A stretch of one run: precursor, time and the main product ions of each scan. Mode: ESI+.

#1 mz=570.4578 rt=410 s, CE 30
S (20-50%): m/z 92.0753; 121.0860; 223.1575; 362.8123; 545.6296; 556.7798
VS (above 50% of base peak): m/z 89.0603; 133.0860

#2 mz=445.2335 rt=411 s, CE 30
M (5-20%): m/z 51.0242; 54.6402; 57.8750; 58.7576; 64.0988; 64.7322; 67.2745; 133.4160; 187.2718; 298.6028
VS (above 50% of base peak): m/z 59.0613

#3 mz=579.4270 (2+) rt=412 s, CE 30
M (5-20%): m/z 96.7524; 111.0916; 130.8284; 155.0997; 213.2004; 248.2206; 707.7148; 762.1661
S (20-50%): m/z 133.0858; 136.9402; 177.1115; 1147.0051
VS (above 50% of base peak): m/z 89.0605

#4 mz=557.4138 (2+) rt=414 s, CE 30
M (5-20%): m/z 82.1240; 87.6362; 119.7021; 191.2116
S (20-50%): m/z 177.1121; 184.5032; 258.5108; 365.9310; 531.8627
VS (above 50% of base peak): m/z 89.0602; 133.0860

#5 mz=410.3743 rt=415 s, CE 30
M (5-20%): m/z 80.0486; 84.9642; 117.8738; 126.0326; 180.9655; 213.2456; 308.8342
VS (above 50% of base peak): m/z 59.0613

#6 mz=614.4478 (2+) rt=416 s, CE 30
S (20-50%): m/z 85.8006; 111.7047; 112.6629; 114.4533; 126.3930; 286.0651; 314.8220; 314.8567; 918.9807; 926.5940
VS (above 50% of base peak): m/z 89.0603; 133.0857

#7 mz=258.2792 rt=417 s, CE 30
W (below 5%): m/z 92.0765; 135.9566; 256.2637
M (5-20%): m/z 114.9828; 134.9967; 140.0016; 158.0122; 158.9727; 175.9850; 176.0230; 177.0187; 177.0430; 177.9811
S (20-50%): m/z 58.0661; 116.9863; 176.9827
VS (above 50% of base peak): m/z 98.9759; 258.2793

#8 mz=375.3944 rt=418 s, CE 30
M (5-20%): m/z 149.1507; 158.8813; 333.7172; 336.1663
VS (above 50% of base peak): m/z 118.1228; 258.2788

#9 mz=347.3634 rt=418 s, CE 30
M (5-20%): m/z 52.9890; 97.0037; 108.0878; 177.1342
S (20-50%): m/z 104.9928; 127.9669; 128.9535
VS (above 50% of base peak): m/z 118.1227; 230.2475

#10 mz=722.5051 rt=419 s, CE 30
S (20-50%): m/z 92.0756; 297.9910; 436.7054; 551.0783; 646.9479; 675.6124
VS (above 50% of base peak): m/z 88.1128; 89.0605

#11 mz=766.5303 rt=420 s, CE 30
S (20-50%): m/z 57.9645; 71.0861; 132.1383
VS (above 50% of base peak): m/z 89.0603; 297.2842

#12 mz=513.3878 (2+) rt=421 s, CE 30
S (20-50%): m/z 72.5649; 75.2643; 91.9436; 92.6854; 92.8645; 117.9403; 129.9399; 160.8065; 904.3043
VS (above 50% of base peak): m/z 89.0602; 133.0858

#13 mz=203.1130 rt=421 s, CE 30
M (5-20%): m/z 62.9826; 141.1023; 201.1599
S (20-50%): m/z 57.0708; 114.9829; 118.9676; 119.0190; 133.9912; 135.9567; 153.9673; 158.9728; 160.0454; 179.9782
VS (above 50% of base peak): m/z 98.9759; 116.9860; 149.0233; 176.9834; 177.9805

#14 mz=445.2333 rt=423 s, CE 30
M (5-20%): m/z 57.0705; 81.0046; 92.0749; 92.0800
VS (above 50% of base peak): m/z 59.0613

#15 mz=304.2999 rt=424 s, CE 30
S (20-50%): m/z 84.8895; 92.0759; 102.0917; 104.1187; 104.9926; 150.9218; 159.8757
VS (above 50% of base peak): m/z 91.0548; 304.2985

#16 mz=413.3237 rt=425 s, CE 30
M (5-20%): m/z 53.3877; 59.5981; 90.4069; 141.2793; 203.4545; 218.6917
VS (above 50% of base peak): m/z 59.0612; 413.3226

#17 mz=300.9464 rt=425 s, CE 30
M (5-20%): m/z 229.0986; 281.0990
S (20-50%): m/z 102.0915; 241.2356; 298.3447
VS (above 50% of base peak): m/z 136.9403; 240.2316

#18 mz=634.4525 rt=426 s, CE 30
S (20-50%): m/z 57.0708; 85.1018; 92.0757; 133.0857; 201.8965; 219.8964; 238.0021; 291.2324; 292.9576; 320.2245; 416.8598; 616.6007
VS (above 50% of base peak): m/z 89.0603; 184.0734

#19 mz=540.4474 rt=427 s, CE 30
S (20-50%): m/z 59.0614; 61.0929; 92.0765; 108.9639; 133.0859; 287.9979
VS (above 50% of base peak): m/z 89.0604

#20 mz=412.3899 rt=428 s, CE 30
W (below 5%): m/z 60.0645; 87.9896; 89.0608; 92.0766; 128.9539
VS (above 50% of base peak): m/z 59.0613

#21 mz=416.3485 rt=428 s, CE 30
M (5-20%): m/z 72.0885; 88.0766; 89.9596; 119.0867; 203.2280; 271.0296; 364.3850
VS (above 50% of base peak): m/z 59.0613

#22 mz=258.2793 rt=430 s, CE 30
W (below 5%): m/z 135.9566; 153.9665; 256.2624
M (5-20%): m/z 114.9830; 117.0225; 134.9966; 140.0018; 158.0124; 158.9721; 175.9852; 176.0228; 177.0435; 194.9939
S (20-50%): m/z 58.0660; 116.9862; 176.9831; 258.2793
VS (above 50% of base peak): m/z 98.9759

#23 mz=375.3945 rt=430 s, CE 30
M (5-20%): m/z 62.0737; 119.0144; 129.8394
S (20-50%): m/z 59.0612; 327.3368
VS (above 50% of base peak): m/z 118.1228; 258.2791

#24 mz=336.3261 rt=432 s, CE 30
VS (above 50% of base peak): m/z 59.5944; 69.3255; 69.9256; 70.2624; 71.4945; 72.7374; 76.2032; 146.5892; 147.1909; 161.8655; 182.4890; 232.5069

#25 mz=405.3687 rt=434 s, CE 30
M (5-20%): m/z 50.0800; 92.0771; 107.9673; 331.0464; 342.8820
S (20-50%): m/z 89.0604
VS (above 50% of base peak): m/z 59.0612

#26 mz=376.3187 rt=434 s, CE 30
M (5-20%): m/z 71.9951; 106.1078; 166.1937
S (20-50%): m/z 92.0766; 102.9011; 123.9249; 180.1270; 258.2799; 286.0582; 376.3183
VS (above 50% of base peak): m/z 118.1231

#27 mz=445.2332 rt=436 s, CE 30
M (5-20%): m/z 50.1462; 68.0271; 113.3060; 120.8252; 122.9760; 208.6425
VS (above 50% of base peak): m/z 59.0612

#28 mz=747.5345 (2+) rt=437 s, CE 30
S (20-50%): m/z 134.9838; 141.5883; 143.6283; 143.8654; 200.5929; 201.2883; 281.2022; 286.0914; 487.7291; 519.8815; 622.4044; 826.0178; 1050.2500
VS (above 50% of base peak): m/z 133.0859

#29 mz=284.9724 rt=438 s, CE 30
VS (above 50% of base peak): m/z 59.0613; 89.0162; 109.1018; 249.1835

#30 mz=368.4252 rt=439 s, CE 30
M (5-20%): m/z 59.0613; 92.0803; 101.0599; 102.1274; 113.9751; 202.9671
S (20-50%): m/z 92.0755; 111.0443; 129.0549
VS (above 50% of base peak): m/z 368.4246

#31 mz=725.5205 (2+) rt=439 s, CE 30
S (20-50%): m/z 102.2783; 107.7515; 134.3935; 134.5174; 160.7159; 166.4292; 177.1116; 183.2924; 187.3152; 232.2711; 303.0848; 361.1208; 383.9724; 884.2059; 1418.0570
VS (above 50% of base peak): m/z 133.0862

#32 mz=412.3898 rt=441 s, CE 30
M (5-20%): m/z 55.9081; 70.9086; 72.0337; 75.0221; 90.9687; 119.0855; 136.9407; 201.8296; 393.0518; 410.4903
VS (above 50% of base peak): m/z 59.0613

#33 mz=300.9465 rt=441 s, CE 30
M (5-20%): m/z 56.9695; 134.8829; 177.0693; 280.0742
S (20-50%): m/z 62.9824; 80.9487; 82.9449; 136.9403; 204.1648; 243.2920
VS (above 50% of base peak): m/z 92.0770; 240.2315

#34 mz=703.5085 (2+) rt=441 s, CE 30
S (20-50%): m/z 98.2055; 102.7101; 157.7722; 177.1120; 193.3768; 649.5519
VS (above 50% of base peak): m/z 133.0858; 151.8179; 1121.8403

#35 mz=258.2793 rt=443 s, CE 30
W (below 5%): m/z 153.9674; 194.9928
M (5-20%): m/z 58.0661; 114.9828; 117.0225; 134.9965; 140.0017; 158.0125; 158.9727; 175.9848; 176.0224; 177.0181; 177.0432; 256.2636
S (20-50%): m/z 116.9863; 176.9831; 258.2792
VS (above 50% of base peak): m/z 98.9759

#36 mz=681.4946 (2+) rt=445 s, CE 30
S (20-50%): m/z 177.1124; 179.7413; 432.9167; 487.1324; 648.6288; 817.4207
VS (above 50% of base peak): m/z 133.0858

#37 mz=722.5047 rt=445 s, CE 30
S (20-50%): m/z 56.0182; 63.8901; 184.0752
VS (above 50% of base peak): m/z 89.0603; 92.0784; 133.0851

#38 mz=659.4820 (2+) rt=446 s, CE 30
S (20-50%): m/z 177.1115; 251.3105; 346.7145; 599.7050; 1216.9980
VS (above 50% of base peak): m/z 133.0859

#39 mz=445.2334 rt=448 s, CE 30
M (5-20%): m/z 79.8845; 119.1462; 128.9534; 164.1729
S (20-50%): m/z 92.0766
VS (above 50% of base peak): m/z 59.0613

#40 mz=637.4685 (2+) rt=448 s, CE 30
M (5-20%): m/z 88.5783; 102.9458; 400.1375; 542.4939
S (20-50%): m/z 137.9107; 177.1127; 283.2635; 460.4262; 612.3071; 1222.8448
VS (above 50% of base peak): m/z 89.0604; 133.0858

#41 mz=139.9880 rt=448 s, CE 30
W (below 5%): m/z 55.0552; 59.0694; 67.0551; 73.0849; 82.0658; 83.0862; 86.0970; 98.0971; 113.0965; 116.9722; 124.1122; 138.1276
M (5-20%): m/z 56.0504; 57.0708; 70.0660
S (20-50%): m/z 72.0816; 84.0814
VS (above 50% of base peak): m/z 58.0660

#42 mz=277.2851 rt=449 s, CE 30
M (5-20%): m/z 134.9967; 135.9568; 147.1570; 153.9663; 158.0128; 158.9727; 159.0326; 176.0230; 177.0186; 194.9933
S (20-50%): m/z 57.0707; 116.9860; 132.1386; 176.9830; 177.0432
VS (above 50% of base peak): m/z 98.9759; 146.1538; 149.0232

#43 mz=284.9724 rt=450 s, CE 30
VS (above 50% of base peak): m/z 54.0492; 59.0612; 81.0704; 102.0970; 104.9929; 120.9671; 128.9532; 251.2008

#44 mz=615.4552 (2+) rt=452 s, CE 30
M (5-20%): m/z 87.9411; 92.0758; 94.9335; 99.7151; 104.5878; 125.0309; 177.1127; 229.7448; 242.0561; 496.8211; 956.0088
S (20-50%): m/z 133.0858
VS (above 50% of base peak): m/z 89.0603

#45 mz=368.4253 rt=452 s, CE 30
M (5-20%): m/z 88.0106; 102.1282; 104.9930; 107.9674; 147.0652
S (20-50%): m/z 59.0613; 71.0863; 101.0602; 111.0446; 129.0547
VS (above 50% of base peak): m/z 368.4249

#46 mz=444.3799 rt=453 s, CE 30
W (below 5%): m/z 91.8951; 92.0785; 390.9214
VS (above 50% of base peak): m/z 59.0613

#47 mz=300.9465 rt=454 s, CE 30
S (20-50%): m/z 59.9930; 72.8893; 80.9486; 81.0692; 95.0867; 102.0920; 102.8986; 136.9403
VS (above 50% of base peak): m/z 240.2324

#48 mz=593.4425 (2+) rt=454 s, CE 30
S (20-50%): m/z 127.4205; 127.8799; 265.8817; 595.3840; 657.6545; 838.4921
VS (above 50% of base peak): m/z 89.0604; 133.0859

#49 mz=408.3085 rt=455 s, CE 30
M (5-20%): m/z 51.0320; 58.0217
S (20-50%): m/z 83.0440; 92.0774; 104.9929
VS (above 50% of base peak): m/z 59.0612; 81.0193; 94.0268; 250.1770

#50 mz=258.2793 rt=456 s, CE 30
W (below 5%): m/z 117.0224; 135.0331; 135.9563; 159.0069
M (5-20%): m/z 58.0659; 114.9831; 134.9966; 140.0020; 158.9726; 175.9851; 176.0230; 177.0184; 177.0430
S (20-50%): m/z 116.9861; 158.0124; 176.9826; 258.2794
VS (above 50% of base peak): m/z 98.9758

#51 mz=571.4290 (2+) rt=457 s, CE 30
M (5-20%): m/z 98.6797; 99.5500; 115.3456
S (20-50%): m/z 80.0552; 88.1123; 92.0753; 92.0800; 177.1124; 295.0857; 395.9264; 542.9194; 960.8801
VS (above 50% of base peak): m/z 89.0603; 133.0860

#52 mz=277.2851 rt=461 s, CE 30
M (5-20%): m/z 92.0757; 112.8963; 134.9969; 135.9564; 153.9673; 158.0125; 158.9722; 159.0327; 176.0222; 194.9934
S (20-50%): m/z 57.0708; 116.9862; 132.1382; 176.9830; 177.0433
VS (above 50% of base peak): m/z 98.9759; 146.1541; 149.0234

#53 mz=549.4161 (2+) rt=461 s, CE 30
M (5-20%): m/z 79.0033; 100.8783; 148.7652; 276.3593; 310.6879; 401.1328; 456.5165
S (20-50%): m/z 102.0683; 136.9406; 177.1113; 218.9406; 502.9305; 552.3576
VS (above 50% of base peak): m/z 89.0603; 133.0858; 551.3554

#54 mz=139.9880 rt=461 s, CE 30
W (below 5%): m/z 55.0552; 59.0694; 67.0551; 73.0849; 82.0658; 83.0862; 86.0970; 98.0969; 101.0967; 113.0965; 124.1124; 138.1277
M (5-20%): m/z 56.0504; 57.0708; 70.0659
S (20-50%): m/z 72.0816; 84.0814
VS (above 50% of base peak): m/z 58.0660

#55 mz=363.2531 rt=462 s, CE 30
M (5-20%): m/z 74.9887; 248.0618; 262.8347
S (20-50%): m/z 92.0790; 256.7513
VS (above 50% of base peak): m/z 57.0708; 104.9926; 149.0232

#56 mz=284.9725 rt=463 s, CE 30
VS (above 50% of base peak): m/z 81.0705; 95.0862; 104.9930; 128.9533; 146.1227; 219.2129; 219.8280

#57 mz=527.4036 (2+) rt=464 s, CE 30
S (20-50%): m/z 112.0922; 327.3136; 583.2820; 584.7497; 612.6264
VS (above 50% of base peak): m/z 89.0602; 92.0775; 133.0855

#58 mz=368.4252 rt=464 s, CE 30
M (5-20%): m/z 54.0716; 64.0716; 73.8985; 101.0600; 109.1009; 124.9593; 183.9048
S (20-50%): m/z 59.0611
VS (above 50% of base peak): m/z 368.4273

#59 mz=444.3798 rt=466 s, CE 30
W (below 5%): m/z 102.0651; 128.1548; 221.8182; 225.1671; 270.0460
VS (above 50% of base peak): m/z 59.0613

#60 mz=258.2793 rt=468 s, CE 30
W (below 5%): m/z 177.9819
M (5-20%): m/z 58.0661; 114.9827; 134.9966; 135.9570; 140.0021; 158.9727; 159.0339; 175.9848; 176.0227; 177.0433; 194.9937; 256.2639
S (20-50%): m/z 116.9863; 158.0124; 176.9830; 258.2784
VS (above 50% of base peak): m/z 98.9758

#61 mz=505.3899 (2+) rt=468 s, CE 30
S (20-50%): m/z 76.4867; 89.0603; 92.7540; 133.0861; 141.6524; 146.3674; 209.1455; 223.8012; 377.6995; 396.2663; 663.8862; 700.9739
VS (above 50% of base peak): m/z 507.3292

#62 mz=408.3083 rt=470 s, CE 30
S (20-50%): m/z 128.9531; 195.1721; 238.8378
VS (above 50% of base peak): m/z 59.0612; 81.0192; 94.0267; 250.1790

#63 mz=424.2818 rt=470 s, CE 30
VS (above 50% of base peak): m/z 59.0611; 71.0502; 86.0618; 88.1126; 89.0601; 127.1075; 247.0562; 289.1670

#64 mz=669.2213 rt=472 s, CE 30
M (5-20%): m/z 72.0055; 358.0975; 463.4086
VS (above 50% of base peak): m/z 59.0613

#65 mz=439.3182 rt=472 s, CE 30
VS (above 50% of base peak): m/z 59.0612; 89.0607; 102.9104; 119.8569; 197.9043; 415.9407; 439.3188

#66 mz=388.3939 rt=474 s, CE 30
M (5-20%): m/z 90.1263
S (20-50%): m/z 59.0614; 91.0546; 105.0704; 324.2292
VS (above 50% of base peak): m/z 149.0232; 388.3913

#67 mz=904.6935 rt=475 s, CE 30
S (20-50%): m/z 63.0788; 63.8898; 77.0562; 92.0749; 92.0798; 101.0408; 142.0722; 386.1591; 400.1704; 634.3248
VS (above 50% of base peak): m/z 89.0604; 415.7471

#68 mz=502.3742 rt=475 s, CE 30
S (20-50%): m/z 51.4545; 58.8211; 88.1125; 106.2309; 107.7490; 112.3665; 141.5771; 184.4837; 329.5044
VS (above 50% of base peak): m/z 59.0612; 89.0602

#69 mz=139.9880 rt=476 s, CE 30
W (below 5%): m/z 55.0551; 59.0694; 67.0551; 73.0848; 82.0658; 83.0861; 86.0971; 98.0969; 113.0964; 116.9722; 124.1122; 138.1278
M (5-20%): m/z 56.0504; 57.0708; 70.0659
S (20-50%): m/z 72.0816; 84.0814
VS (above 50% of base peak): m/z 58.0660

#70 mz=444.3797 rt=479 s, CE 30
W (below 5%): m/z 63.9516; 68.0048; 80.9908; 231.8034
M (5-20%): m/z 92.0772
VS (above 50% of base peak): m/z 59.0613

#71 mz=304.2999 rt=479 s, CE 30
S (20-50%): m/z 53.8962; 54.0119; 91.0546; 93.9809; 240.2317
VS (above 50% of base peak): m/z 304.2993

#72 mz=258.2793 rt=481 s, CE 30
W (below 5%): m/z 117.0230; 177.9804
M (5-20%): m/z 58.0660; 114.9828; 134.9968; 140.0020; 153.9672; 158.0126; 158.9725; 159.0075; 175.9853; 176.0229; 177.0187; 177.0433
S (20-50%): m/z 176.9831; 258.2796
VS (above 50% of base peak): m/z 98.9758; 116.9862

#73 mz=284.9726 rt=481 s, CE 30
S (20-50%): m/z 58.0661; 59.0612; 92.0772; 93.0700; 249.1842; 251.8927
VS (above 50% of base peak): m/z 104.9927; 120.9665

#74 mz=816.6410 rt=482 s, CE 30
S (20-50%): m/z 87.9952; 92.0778; 168.9381; 204.9762; 266.2975; 474.9754; 726.7140
VS (above 50% of base peak): m/z 89.0603

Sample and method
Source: Homo sapiens
Acquired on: Thermo Q Exactive Orbitrap
Strain: mobilized peripheral blood CD34+ cells
Material: cultured cells
Run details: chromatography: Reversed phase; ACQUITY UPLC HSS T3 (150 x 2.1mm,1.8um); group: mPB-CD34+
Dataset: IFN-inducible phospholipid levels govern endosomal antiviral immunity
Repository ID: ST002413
